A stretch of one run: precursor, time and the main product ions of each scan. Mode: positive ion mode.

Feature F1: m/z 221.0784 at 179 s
{221.0780, 1000}|{148.0839, 150}|{178.9376, 127}|{184.0471, 118}|{149.0229, 116}|{162.0163, 116}|{129.0750, 104}|{92.0492, 101}|{76.0196, 81}|{219.0930, 78}|{195.0089, 66}|{163.0387, 64}|{205.0914, 52}

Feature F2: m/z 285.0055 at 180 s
{267.9799, 1000}|{225.9688, 523}|{117.0561, 448}|{143.0715, 370}|{265.9813, 261}|{285.0057, 237}|{266.9826, 229}|{223.9663, 143}|{268.9783, 138}|{158.0824, 133}|{224.9720, 120}|{144.0444, 117}|{197.9753, 99}|{221.9734, 86}|{226.9740, 67}|{169.0480, 65}|{130.0639, 56}|{142.0611, 56}|{207.9742, 50}|{145.0480, 49}|{118.0619, 48}|{140.0518, 47}|{86.0953, 44}|{202.1069, 44}|{129.0577, 43}|{160.0757, 43}|{135.1230, 43}|{172.9783, 43}|{98.0647, 42}|{124.0883, 41}|{141.0579, 41}|{144.0732, 41}|{172.1005, 40}|{223.1360, 39}|{81.0556, 38}|{243.0997, 37}

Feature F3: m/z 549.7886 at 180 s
{549.7889, 1000}|{354.1648, 171}|{173.0945, 164}|{159.0778, 135}|{154.0490, 121}|{170.0580, 119}|{175.1213, 119}|{315.9623, 119}|{138.0656, 114}|{411.7497, 114}|{347.0160, 112}|{334.9259, 109}|{341.9828, 109}|{489.0014, 109}|{266.1078, 107}|{129.1073, 104}|{451.9632, 104}|{159.0940, 102}|{341.1837, 102}|{476.9891, 100}|{218.0807, 97}|{469.5285, 95}|{462.9340, 93}|{524.1812, 90}|{377.2759, 88}|{245.0485, 86}|{316.1273, 86}|{385.2355, 86}|{472.2703, 86}|{408.4991, 83}|{110.0679, 81}|{195.0791, 81}|{258.0463, 81}|{300.9199, 81}|{488.3456, 81}|{313.2040, 78}

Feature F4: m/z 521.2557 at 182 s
{521.2559, 1000}|{325.1024, 117}|{198.0602, 113}|{507.5039, 110}|{180.0488, 100}|{352.1405, 91}|{95.0103, 79}|{147.1174, 77}|{234.0412, 77}|{398.0659, 77}|{265.9273, 76}|{136.0712, 72}|{128.0718, 70}|{178.0520, 70}|{489.4760, 70}|{269.9388, 67}|{430.0958, 67}|{244.0966, 65}|{418.8503, 65}|{427.9770, 65}|{95.0502, 64}|{157.0373, 64}|{199.0606, 64}|{274.0808, 64}|{288.1187, 64}|{392.0183, 64}|{170.0634, 62}|{343.9530, 62}|{374.0945, 62}|{208.0068, 60}|{296.0518, 60}|{162.0503, 58}|{231.0305, 58}|{240.0534, 58}|{347.1808, 58}|{138.0861, 57}

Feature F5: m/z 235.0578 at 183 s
{235.0589, 1000}|{218.0763, 160}|{99.0341, 104}|{217.1120, 104}|{193.0054, 100}|{154.0682, 91}|{161.0157, 84}|{147.0297, 82}|{188.0626, 82}|{189.0458, 75}|{224.8345, 71}|{176.9444, 64}|{183.0317, 64}|{119.0328, 62}|{216.1110, 58}|{161.9612, 55}|{108.9706, 51}|{163.0045, 40}|{92.9745, 24}

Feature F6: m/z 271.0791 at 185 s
{271.0784, 1000}|{149.0592, 135}|{254.1074, 120}|{249.0647, 115}|{211.9975, 112}|{199.0220, 107}|{137.0048, 104}|{160.9966, 104}|{213.1150, 94}|{101.0583, 92}|{174.0560, 92}|{181.0236, 86}|{184.0726, 86}|{225.0610, 86}|{165.0133, 84}|{181.0491, 84}|{211.1287, 84}|{154.9825, 81}|{191.1204, 79}|{210.9604, 76}|{252.1293, 76}|{107.0492, 74}|{139.0043, 74}|{269.1270, 74}|{108.0453, 71}|{233.0724, 71}|{265.0116, 66}|{124.0847, 61}|{124.0535, 56}|{224.9028, 53}|{170.0582, 48}

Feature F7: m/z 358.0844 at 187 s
{358.0865, 1000}|{201.1219, 73}|{301.1192, 65}|{152.0175, 64}|{241.0943, 62}|{307.1018, 60}|{273.1271, 59}|{296.1060, 57}|{324.1057, 56}|{326.0496, 49}|{138.0533, 48}|{171.9973, 45}|{110.0684, 42}|{137.0605, 42}|{229.0440, 42}|{285.0125, 41}|{210.0145, 40}|{226.0714, 40}|{318.0962, 40}|{256.0639, 38}|{130.8885, 37}|{113.0214, 36}|{257.0912, 36}|{208.9368, 34}|{257.1255, 34}|{123.0403, 33}|{147.0583, 33}|{196.1350, 33}|{220.9658, 33}|{147.9769, 32}|{171.0983, 31}|{232.0473, 31}|{247.0918, 31}|{192.9856, 30}|{296.0717, 30}|{322.9815, 30}

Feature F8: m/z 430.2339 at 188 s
{430.2361, 1000}|{265.1553, 200}|{281.1421, 144}|{228.0729, 105}|{266.1618, 101}|{131.0830, 99}|{427.7910, 94}|{428.1478, 87}|{250.1313, 82}|{413.2220, 82}|{420.3179, 80}|{165.9961, 76}|{302.1940, 71}|{181.0231, 69}|{110.0682, 67}|{238.1473, 67}|{251.0255, 67}|{329.0762, 67}|{337.1532, 67}|{349.9683, 67}|{385.0204, 67}|{416.2235, 66}|{155.0345, 64}|{288.2146, 64}|{194.0427, 62}|{249.1216, 62}|{84.0790, 60}|{113.1040, 60}|{144.0783, 60}|{151.0755, 60}|{228.0426, 60}|{342.1415, 60}|{353.1145, 60}|{377.9614, 60}|{290.1244, 59}|{393.0847, 59}

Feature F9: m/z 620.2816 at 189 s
{620.2822, 1000}|{444.2496, 862}|{445.2515, 222}|{295.1646, 211}|{155.1189, 159}|{442.1935, 40}|{446.2545, 31}|{245.1480, 30}|{296.1653, 29}|{455.9841, 28}|{540.0130, 28}|{199.0701, 27}|{442.2252, 26}|{106.0479, 26}

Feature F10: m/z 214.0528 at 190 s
{214.0545, 1000}|{149.0604, 817}|{196.0442, 473}|{167.0695, 354}|{123.0406, 260}|{121.0618, 183}|{150.0628, 147}|{84.9596, 129}|{89.0625, 119}|{164.0151, 103}|{141.0922, 83}|{179.1013, 80}|{197.0390, 78}|{132.0615, 76}|{191.1109, 76}|{131.9304, 72}|{95.0491, 70}|{123.0745, 70}|{195.1365, 70}|{110.0653, 68}|{126.9725, 68}|{163.1029, 64}|{195.1776, 64}|{102.0622, 62}|{162.0085, 62}|{179.0354, 62}|{150.9325, 60}|{166.0895, 60}|{132.9964, 58}|{152.0190, 58}|{198.0575, 52}|{150.0187, 48}|{94.8986, 34}|{180.0174, 34}|{154.0488, 32}|{199.0948, 32}

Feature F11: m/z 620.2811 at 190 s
{620.2839, 1000}|{444.2503, 860}|{445.2485, 214}|{477.9888, 177}|{295.1652, 141}|{331.9525, 140}|{540.0045, 135}|{102.0563, 112}|{290.9258, 111}|{267.9370, 105}|{413.9693, 100}|{618.2908, 91}|{288.1254, 90}|{208.9631, 73}|{226.9193, 73}|{285.9484, 72}|{106.0485, 70}|{157.1310, 70}|{199.0715, 67}|{84.0445, 63}|{229.9201, 63}|{246.9211, 61}|{225.9290, 59}|{270.9200, 59}|{289.9380, 58}|{446.2617, 58}|{167.9446, 57}|{209.0066, 57}|{383.2116, 57}|{263.1456, 56}|{372.1954, 56}|{365.1601, 55}|{245.9364, 52}|{270.1024, 51}|{375.1444, 51}|{393.9747, 51}

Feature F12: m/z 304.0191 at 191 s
{304.0198, 1000}|{136.0214, 725}|{141.0104, 262}|{169.0044, 183}|{113.0158, 152}|{137.0218, 126}|{102.0920, 72}|{193.1377, 70}|{143.0058, 68}|{142.0181, 53}|{170.0112, 51}|{240.0459, 43}|{236.8849, 39}|{140.9750, 38}|{171.0045, 34}|{215.1287, 33}|{257.2305, 33}|{206.0847, 32}|{206.1507, 32}|{235.0913, 32}|{205.0340, 30}|{244.9996, 30}|{105.0444, 30}|{140.0931, 30}|{195.0971, 30}|{251.1094, 30}|{127.1059, 29}|{280.0382, 29}|{302.1901, 29}|{121.1015, 28}|{85.0821, 27}|{130.0657, 26}|{223.0467, 26}|{173.9886, 26}|{114.0150, 25}|{165.0860, 25}

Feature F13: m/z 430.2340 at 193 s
{430.2353, 1000}|{265.1569, 195}|{250.1309, 162}|{249.1248, 124}|{428.2174, 101}|{279.1310, 85}|{412.2207, 80}|{253.0175, 71}|{155.1171, 70}|{234.9272, 62}|{114.1110, 54}|{343.0908, 51}|{371.1375, 51}|{292.9965, 45}|{235.0604, 43}|{356.0720, 42}|{237.1153, 40}|{351.2042, 39}|{395.0427, 39}|{208.9718, 38}|{268.0804, 38}|{277.1468, 36}|{187.0587, 35}|{339.0052, 35}|{122.0929, 33}|{378.1979, 33}|{81.0725, 32}|{371.9244, 32}|{384.2300, 32}|{231.0896, 31}|{300.1334, 31}|{369.1295, 31}|{113.0700, 30}|{113.1313, 30}|{120.0794, 30}|{149.0630, 30}

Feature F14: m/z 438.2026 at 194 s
{438.2017, 1000}|{255.1357, 221}|{298.1531, 143}|{238.1281, 124}|{242.1313, 60}|{241.1407, 54}|{288.0342, 54}|{227.1125, 51}|{334.7386, 51}|{211.1190, 50}|{239.1330, 50}|{309.1095, 49}|{141.0547, 46}|{356.9143, 46}|{91.0571, 44}|{155.0886, 44}|{183.0933, 43}|{218.8929, 42}|{282.1594, 42}|{171.0324, 41}|{372.1926, 41}|{395.7402, 41}|{435.4229, 40}|{149.0561, 39}|{224.1196, 39}|{264.0292, 39}|{312.1178, 39}|{304.0552, 37}|{341.2363, 37}|{265.0961, 36}|{280.1405, 36}|{285.1068, 36}|{304.0240, 36}|{400.7541, 36}|{204.1161, 35}|{256.1385, 35}

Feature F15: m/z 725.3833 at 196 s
{725.3829, 1000}|{159.0904, 632}|{395.2155, 220}|{645.3585, 208}|{480.7469, 153}|{173.1302, 151}|{323.1866, 129}|{324.1424, 123}|{239.1141, 121}|{515.2471, 116}|{228.1019, 114}|{594.2855, 114}|{222.0876, 112}|{378.1855, 109}|{86.0962, 102}|{132.0816, 99}|{130.0643, 97}|{245.1810, 96}|{466.7487, 95}|{252.1485, 86}|{407.2437, 85}|{524.2592, 84}|{121.0487, 83}|{402.2195, 81}|{484.1882, 79}|{480.3036, 76}|{452.1895, 73}|{160.0952, 72}|{166.0593, 72}|{524.7697, 71}|{659.8237, 69}|{396.2158, 68}|{532.3360, 66}|{375.1526, 64}|{262.1155, 62}|{246.1109, 60}

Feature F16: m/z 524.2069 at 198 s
{444.2506, 1000}|{445.2531, 251}|{524.2095, 131}|{295.1667, 128}|{507.4917, 53}|{296.1695, 42}|{446.2598, 42}|{444.1876, 36}|{279.1682, 36}|{195.0586, 33}

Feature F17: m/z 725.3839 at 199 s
{725.3766, 1000}|{130.0649, 310}|{715.6044, 219}|{201.1180, 198}|{277.1417, 170}|{617.3718, 161}|{303.1236, 158}|{294.1574, 149}|{132.0807, 146}|{524.0691, 143}|{195.0879, 140}|{660.6286, 140}|{199.1072, 137}|{694.5900, 131}|{143.0092, 128}|{173.1310, 128}|{273.0341, 128}|{525.0446, 125}|{626.9944, 125}|{309.0292, 122}|{560.2810, 122}|{282.1851, 119}|{519.7895, 119}|{331.8918, 112}|{515.2490, 112}|{522.5073, 112}|{722.3248, 112}|{183.1450, 109}|{259.1689, 109}|{369.0560, 109}|{394.7288, 109}|{491.2808, 109}|{524.2551, 109}|{554.9014, 109}|{204.0946, 106}|{625.5817, 106}

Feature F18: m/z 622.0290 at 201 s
{622.0269, 1000}|{620.2817, 441}|{444.2479, 178}|{310.0483, 126}|{198.0298, 89}|{426.2387, 82}|{263.1369, 59}|{129.1020, 58}|{200.0280, 56}|{279.1661, 54}|{267.9363, 52}|{413.9742, 44}|{475.9881, 42}|{534.2600, 40}|{265.9493, 39}|{334.9345, 39}|{229.9222, 38}|{446.2527, 32}|{308.0494, 32}|{269.1574, 31}|{86.0946, 30}|{254.9270, 30}|{274.9341, 29}|{351.9472, 29}|{132.0825, 29}|{477.9881, 29}|{179.0666, 27}|{442.2276, 27}|{541.5964, 26}|{559.0092, 26}|{586.2877, 26}|{427.2403, 26}|{330.0334, 25}|{531.9597, 25}|{574.3445, 24}|{249.1198, 24}

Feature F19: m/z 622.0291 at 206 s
{622.0285, 1000}|{620.2839, 150}|{444.2459, 144}|{245.9369, 64}|{295.1682, 55}|{289.9456, 51}|{413.9797, 46}|{475.9977, 45}|{229.9242, 40}|{287.9529, 40}|{155.1182, 39}|{393.9716, 39}|{457.9733, 38}|{445.2395, 35}|{227.9211, 33}|{248.9177, 30}|{249.9917, 30}|{558.0176, 30}|{331.9526, 29}|{274.9326, 29}|{426.2395, 29}|{475.5189, 29}|{309.9564, 28}|{246.9185, 27}|{295.1431, 27}|{353.9500, 27}|{226.1199, 27}|{455.9863, 27}|{477.9908, 27}|{404.8352, 25}|{232.9183, 24}|{231.9109, 24}|{485.9238, 24}|{247.9965, 23}|{260.0793, 23}|{226.9119, 21}

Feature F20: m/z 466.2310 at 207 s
{466.2331, 1000}|{464.2145, 163}|{86.0959, 141}|{169.0785, 136}|{324.1409, 127}|{296.1466, 119}|{132.0793, 118}|{165.0756, 107}|{171.0595, 105}|{464.3389, 98}|{157.0738, 92}|{453.1837, 89}|{192.9668, 87}|{159.0915, 80}|{185.0702, 78}|{208.0924, 76}|{225.1039, 76}|{255.0772, 74}|{396.0916, 74}|{345.0497, 72}|{413.1614, 70}|{185.0003, 69}|{356.9409, 69}|{123.0675, 67}|{326.1877, 67}|{314.0139, 65}|{238.0780, 63}|{246.0988, 63}|{283.1715, 63}|{365.0287, 63}|{156.0950, 61}|{272.1106, 61}|{243.0983, 60}|{244.1215, 60}|{289.2125, 60}|{170.0692, 58}

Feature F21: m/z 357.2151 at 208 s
{250.1546, 1000}|{357.2151, 733}|{216.1215, 562}|{143.0942, 440}|{159.0663, 329}|{202.1060, 256}|{81.0689, 133}|{123.1174, 127}|{102.0898, 124}|{217.1256, 106}|{251.1556, 84}|{332.2213, 84}|{99.0429, 77}|{176.0934, 75}|{271.1438, 75}|{324.2193, 74}|{291.1919, 72}|{144.0689, 71}|{115.0394, 60}|{84.0815, 58}|{291.7126, 57}|{227.1438, 53}|{120.0429, 52}|{168.8609, 51}|{230.1505, 51}|{163.0836, 50}|{82.0657, 47}|{205.0914, 47}|{145.0452, 45}|{156.1006, 45}|{299.1415, 45}|{205.0055, 43}|{350.2221, 42}|{124.1204, 39}|{133.0497, 38}|{137.0932, 38}

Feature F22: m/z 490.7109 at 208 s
{490.7101, 1000}|{110.0726, 119}|{86.0968, 60}|{363.1280, 59}|{484.2188, 46}|{378.1338, 41}|{130.0633, 38}|{169.0755, 34}|{83.0600, 34}|{325.1072, 34}|{131.0733, 33}|{450.1906, 33}|{324.1401, 31}|{364.0873, 30}|{268.0615, 28}|{199.0728, 27}|{407.1547, 27}|{159.0987, 27}|{305.1188, 27}|{340.1115, 27}|{483.7193, 26}|{265.0789, 26}|{320.0952, 26}|{480.2200, 26}|{269.0555, 25}|{273.0566, 25}|{317.1239, 25}|{427.1573, 25}|{147.1024, 24}|{358.0280, 24}|{396.6569, 24}|{239.1201, 23}|{296.1507, 23}|{358.0888, 23}|{404.2112, 23}|{434.2014, 23}

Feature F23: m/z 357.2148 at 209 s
{250.1551, 1000}|{357.2139, 797}|{216.1231, 727}|{143.0938, 521}|{123.1172, 266}|{202.1061, 245}|{159.0662, 242}|{81.0690, 113}|{145.0478, 88}|{99.0433, 68}|{217.1283, 59}|{242.1399, 59}|{115.0409, 49}|{140.1419, 49}|{263.1636, 49}|{251.1547, 48}|{84.0801, 48}|{298.2086, 44}|{325.1184, 43}|{211.0868, 41}|{102.0907, 40}|{160.0667, 39}|{230.1414, 32}

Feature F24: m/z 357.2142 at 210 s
{250.1560, 1000}|{357.2127, 820}|{143.0942, 364}|{216.1215, 364}|{202.1087, 359}|{123.1148, 241}|{145.0484, 157}|{159.0645, 126}|{324.2152, 112}|{115.0376, 96}|{203.1088, 82}|{81.0720, 77}|{102.0908, 65}|{176.0906, 64}|{99.0446, 58}|{126.0561, 53}|{298.2069, 49}|{227.1328, 43}|{134.0573, 41}|{198.0582, 41}|{250.8439, 41}|{128.1080, 38}|{80.0557, 35}|{163.0971, 35}|{144.1358, 33}|{177.0179, 33}|{101.0252, 32}|{117.9610, 32}|{146.0571, 31}|{184.1328, 31}|{205.0786, 31}|{116.0439, 30}

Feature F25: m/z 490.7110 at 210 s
{490.7097, 1000}|{110.0733, 119}|{434.6636, 115}|{331.2182, 104}|{315.1405, 84}|{368.1010, 84}|{372.9380, 83}|{296.0122, 81}|{201.0656, 75}|{133.1055, 72}|{342.1185, 72}|{215.0707, 69}|{257.0776, 69}|{419.1552, 69}|{358.4352, 67}|{411.1660, 66}|{325.9869, 64}|{463.1714, 64}|{255.0614, 63}|{349.0925, 63}|{86.0957, 61}|{275.0870, 61}|{306.1422, 61}|{434.1823, 61}|{310.0767, 60}|{483.7131, 57}|{484.2447, 57}|{181.1045, 55}|{319.0648, 54}|{369.1367, 54}|{370.0432, 54}|{136.0771, 52}|{324.0746, 52}|{343.1500, 52}|{120.0753, 50}|{214.0312, 50}

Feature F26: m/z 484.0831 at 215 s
{484.0849, 1000}|{356.0532, 313}|{152.0252, 203}|{125.0147, 129}|{198.0324, 128}|{374.0669, 114}|{466.0741, 111}|{169.0013, 90}|{358.0493, 84}|{200.0287, 69}|{141.0107, 68}|{468.0795, 67}|{376.0665, 59}|{154.0228, 58}|{357.0547, 58}|{140.0255, 56}|{199.0380, 52}|{299.0312, 49}|{86.0967, 46}|{308.0453, 43}|{143.0048, 40}|{466.0290, 39}|{170.0376, 39}|{329.0681, 37}|{132.0996, 36}|{153.0292, 32}|{160.0324, 32}|{113.0243, 28}|{139.0418, 27}|{482.1870, 26}|{111.0268, 26}|{375.0644, 24}|{310.0502, 24}|{468.7328, 24}|{301.0292, 23}|{262.0500, 21}

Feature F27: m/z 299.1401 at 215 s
{299.1382, 1000}|{240.1242, 177}|{239.1166, 161}|{256.0930, 100}|{224.0945, 96}|{135.1171, 90}|{163.0169, 90}|{262.1539, 88}|{148.9932, 81}|{84.9589, 79}|{265.1555, 77}|{179.1440, 71}|{157.0896, 69}|{182.0997, 69}|{218.9046, 65}|{158.1020, 63}|{237.8549, 63}|{241.0922, 63}|{297.1299, 63}|{210.0803, 61}|{102.0892, 57}|{161.0296, 57}|{255.1544, 57}|{167.1059, 55}|{206.0784, 55}|{251.1567, 53}|{219.1455, 51}|{239.0811, 49}|{258.2520, 49}|{229.0451, 47}|{237.1152, 47}|{197.9665, 45}|{86.0942, 43}|{225.0382, 43}|{145.9865, 37}|{212.0942, 37}

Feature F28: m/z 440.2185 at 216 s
{440.2205, 1000}|{256.1459, 306}|{243.1338, 143}|{279.1659, 89}|{258.1484, 77}|{295.1662, 65}|{386.6609, 59}|{149.0610, 57}|{184.0779, 55}|{257.1500, 53}|{242.1204, 51}|{155.1171, 50}|{244.1404, 45}|{277.1527, 45}|{110.9772, 42}|{203.1185, 39}|{264.1475, 38}|{132.1048, 37}|{215.1164, 37}|{224.1246, 35}|{278.1545, 35}|{293.1725, 35}|{153.0524, 34}|{192.9915, 34}|{421.2505, 33}|{290.0303, 32}|{86.0965, 31}|{374.2595, 31}|{426.1963, 31}|{391.2065, 31}|{227.0578, 30}|{255.2976, 30}|{260.1746, 30}|{377.1540, 30}|{381.0285, 30}|{398.0141, 30}

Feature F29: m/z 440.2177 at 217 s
{440.2173, 1000}|{256.1445, 577}|{264.1480, 254}|{113.1062, 234}|{242.1274, 184}|{123.0781, 153}|{184.0733, 146}|{257.1433, 139}|{438.2630, 129}|{329.1688, 120}|{376.6530, 120}|{259.1222, 115}|{248.8135, 105}|{356.9742, 105}|{438.1992, 103}|{395.1685, 100}|{159.0310, 98}|{153.1012, 96}|{182.0647, 96}|{214.9999, 96}|{275.9851, 96}|{295.1603, 96}|{321.2018, 96}|{320.2346, 93}|{132.0800, 91}|{205.0923, 91}|{216.1453, 91}|{356.1920, 89}|{211.1544, 81}|{249.1306, 81}|{419.2149, 81}|{136.9221, 79}|{150.0911, 79}|{243.1376, 79}|{301.1061, 79}|{159.0861, 77}

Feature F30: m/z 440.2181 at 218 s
{440.2225, 1000}|{263.1417, 194}|{438.2074, 177}|{244.1452, 174}|{243.1395, 169}|{200.1030, 141}|{271.0535, 129}|{118.0839, 115}|{215.1219, 112}|{145.9494, 110}|{253.1258, 110}|{172.0997, 107}|{293.1454, 107}|{256.1483, 104}|{375.9324, 104}|{207.0360, 101}|{184.0717, 98}|{243.0862, 98}|{394.2632, 98}|{258.1465, 96}|{417.1679, 96}|{159.0007, 93}|{158.0967, 90}|{312.8455, 87}|{424.2137, 87}|{80.9476, 84}|{307.1690, 81}|{324.1466, 81}|{339.0431, 81}|{227.0896, 79}|{264.1550, 79}|{265.1129, 79}|{182.0645, 76}|{242.1376, 76}|{340.9729, 76}|{301.1687, 73}

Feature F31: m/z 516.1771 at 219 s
{436.2202, 1000}|{437.2240, 561}|{516.1736, 152}|{229.0964, 143}|{337.2406, 119}|{227.0359, 113}|{414.2387, 113}|{368.1301, 106}|{302.0228, 104}|{378.0224, 104}|{481.2815, 104}|{245.0712, 97}|{438.2333, 97}|{237.1170, 91}|{330.2102, 88}|{229.0273, 86}|{447.9439, 86}|{225.9476, 84}|{226.1306, 84}|{254.9787, 84}|{472.2339, 84}|{261.0612, 82}|{407.1096, 82}|{240.9709, 79}|{300.0701, 79}|{419.8420, 79}|{422.0959, 79}|{460.4706, 79}|{173.0559, 77}|{189.0159, 77}|{199.0973, 77}|{219.0250, 77}|{297.9810, 77}|{451.1767, 77}|{166.1567, 75}|{258.2966, 75}

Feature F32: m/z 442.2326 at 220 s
{442.2361, 1000}|{440.2184, 301}|{277.1547, 206}|{263.1402, 201}|{243.1367, 150}|{264.1501, 137}|{424.2259, 129}|{242.1285, 70}|{97.0740, 69}|{256.1453, 66}|{266.1607, 64}|{275.1430, 64}|{158.0810, 61}|{144.0774, 57}|{318.1741, 55}|{123.0422, 52}|{99.0900, 50}|{316.1249, 47}|{273.0634, 46}|{106.0687, 45}|{251.1788, 45}|{272.1413, 44}|{287.0775, 44}|{98.0783, 43}|{280.1086, 43}|{332.9438, 41}|{122.0998, 39}|{202.0823, 39}|{241.1612, 39}|{291.0639, 39}|{251.1392, 37}|{111.1180, 36}|{265.1521, 36}|{279.1555, 36}|{228.1494, 35}|{428.0063, 35}

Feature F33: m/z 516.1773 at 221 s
{436.2230, 1000}|{516.1753, 227}|{414.2448, 195}|{452.1884, 142}|{437.2239, 122}|{438.2311, 108}|{467.1518, 85}|{311.1922, 66}|{326.1920, 64}|{495.2026, 60}|{113.0266, 57}|{303.2042, 52}|{104.1092, 51}|{109.1034, 49}|{437.6587, 49}|{459.0576, 49}|{415.0350, 48}|{114.0616, 45}|{232.1021, 44}|{373.0227, 44}|{382.1779, 44}|{227.1574, 43}|{352.0918, 43}|{426.9358, 43}|{436.0356, 43}|{372.8687, 40}|{435.9073, 38}|{437.1771, 38}|{479.7420, 38}|{217.0755, 37}|{264.9927, 37}|{312.1104, 37}|{314.1256, 37}|{500.2573, 37}|{156.9259, 36}|{231.1009, 36}

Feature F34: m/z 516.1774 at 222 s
{436.2213, 1000}|{437.2277, 283}|{516.1815, 213}|{452.1881, 87}|{265.1532, 75}|{438.2254, 56}|{414.2433, 50}|{415.2446, 46}|{333.1305, 41}|{211.1151, 39}|{283.0973, 37}|{351.9929, 37}|{253.1214, 36}|{476.0452, 36}|{349.0746, 34}|{162.9473, 34}|{300.0939, 34}|{368.2000, 33}|{414.2175, 33}|{266.1555, 31}|{292.0948, 31}

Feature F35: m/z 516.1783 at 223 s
{436.2199, 1000}|{437.2285, 198}|{516.1766, 165}|{414.2373, 113}|{416.2428, 65}|{318.9421, 55}|{413.1007, 55}|{226.0019, 48}|{350.0725, 46}|{332.1622, 42}|{113.0992, 41}|{184.0660, 41}|{417.8623, 41}|{452.1945, 41}|{194.0898, 40}|{205.0158, 40}|{438.2183, 40}|{261.0770, 39}|{436.3040, 39}|{454.1668, 38}|{332.2249, 37}|{173.0788, 36}|{306.0622, 36}|{462.1275, 36}|{214.1050, 35}|{266.9793, 35}|{420.0456, 35}|{450.0561, 35}|{514.2606, 35}|{120.0792, 34}|{261.0518, 34}|{445.1476, 33}|{187.0008, 31}|{197.0641, 31}|{302.1594, 31}|{349.2282, 31}

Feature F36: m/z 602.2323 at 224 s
{426.2039, 1000}|{427.2071, 310}|{249.1247, 252}|{428.2127, 204}|{410.2116, 194}|{250.1297, 147}|{265.1573, 119}|{97.0758, 89}|{284.1812, 83}|{113.0731, 77}|{602.2292, 77}|{203.0031, 69}|{537.1317, 66}|{272.1357, 65}|{277.1600, 65}|{478.0641, 62}|{231.1052, 60}|{281.1972, 60}|{318.1710, 60}|{245.1593, 59}|{169.0536, 57}|{258.1627, 57}|{260.0932, 57}|{243.1663, 56}|{408.1853, 56}|{435.0645, 55}|{367.0188, 54}|{85.0294, 52}|{368.1919, 52}|{361.1479, 51}|{429.2086, 51}|{457.0555, 51}|{125.1064, 50}|{153.1066, 50}|{194.0769, 50}|{497.3458, 50}

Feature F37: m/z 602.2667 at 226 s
{426.2030, 1000}|{602.2691, 982}|{427.2032, 454}|{249.1236, 224}|{428.2155, 177}|{265.1542, 148}|{258.1601, 135}|{264.1469, 129}|{250.1285, 111}|{277.1544, 89}|{316.1671, 82}|{424.2154, 78}|{272.1351, 64}|{408.2272, 58}|{429.2172, 50}|{251.1381, 48}|{279.1300, 46}|{263.1418, 44}|{245.1532, 39}|{124.0991, 38}|{244.1452, 36}|{273.1422, 36}|{266.1545, 36}|{408.1881, 36}|{141.1008, 35}|{148.1101, 35}|{95.0130, 35}|{409.2322, 35}|{232.1177, 34}|{410.2015, 34}|{134.0980, 32}

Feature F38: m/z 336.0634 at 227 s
{286.0257, 1000}|{336.0648, 638}|{258.0327, 604}|{318.0556, 297}|{230.0370, 246}|{288.0302, 153}|{260.0270, 144}|{259.0354, 143}|{228.0175, 137}|{320.0545, 125}|{232.0367, 105}|{287.0240, 78}|{167.0697, 68}|{123.1187, 59}|{173.0176, 46}|{261.0356, 46}|{194.0618, 44}|{228.1199, 44}|{200.0348, 44}|{229.0077, 44}|{243.1464, 44}|{289.0308, 44}|{318.9885, 43}|{227.0670, 42}|{187.0170, 40}|{194.9962, 40}|{191.0047, 39}|{223.0562, 39}|{87.0980, 38}|{121.0647, 38}|{250.7978, 38}|{256.9730, 38}|{319.1703, 37}|{143.0930, 37}|{105.0336, 36}|{156.1357, 36}

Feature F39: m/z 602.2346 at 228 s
{426.2034, 1000}|{428.2544, 665}|{427.2040, 346}|{249.1246, 197}|{279.1729, 175}|{429.2574, 165}|{250.1282, 119}|{272.1413, 82}|{251.1362, 75}|{277.1559, 62}|{265.1562, 61}|{155.1159, 52}|{260.1736, 50}|{264.1464, 44}|{258.1582, 42}|{277.1169, 34}|{245.1527, 32}|{302.1865, 30}

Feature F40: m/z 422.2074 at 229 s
{422.2080, 1000}|{302.0210, 743}|{304.0191, 188}|{238.0508, 125}|{266.0411, 120}|{303.0212, 98}|{255.1339, 86}|{320.0253, 75}|{243.1253, 62}|{200.0292, 56}|{298.1535, 45}|{228.0221, 43}|{378.0406, 43}|{139.0894, 41}|{167.0755, 41}|{273.0174, 39}|{223.0609, 38}|{221.0571, 36}|{191.0223, 35}|{284.1425, 35}|{180.1033, 34}|{308.0519, 34}|{211.1042, 34}|{199.0850, 33}|{276.9332, 33}|{301.9812, 32}|{242.0872, 31}|{344.6536, 31}|{210.0579, 30}|{88.0404, 29}|{123.1181, 29}|{238.1366, 29}|{190.1237, 28}|{212.9729, 28}|{367.1513, 28}|{179.0779, 27}

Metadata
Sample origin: Homo sapiens
MS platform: maXis 4G
Preparation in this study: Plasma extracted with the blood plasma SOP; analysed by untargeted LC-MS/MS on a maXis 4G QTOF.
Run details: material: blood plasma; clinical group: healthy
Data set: Nobel twin study blood plasma
Keywords: blood, serum, twins, NAFLD, Cirrhosis
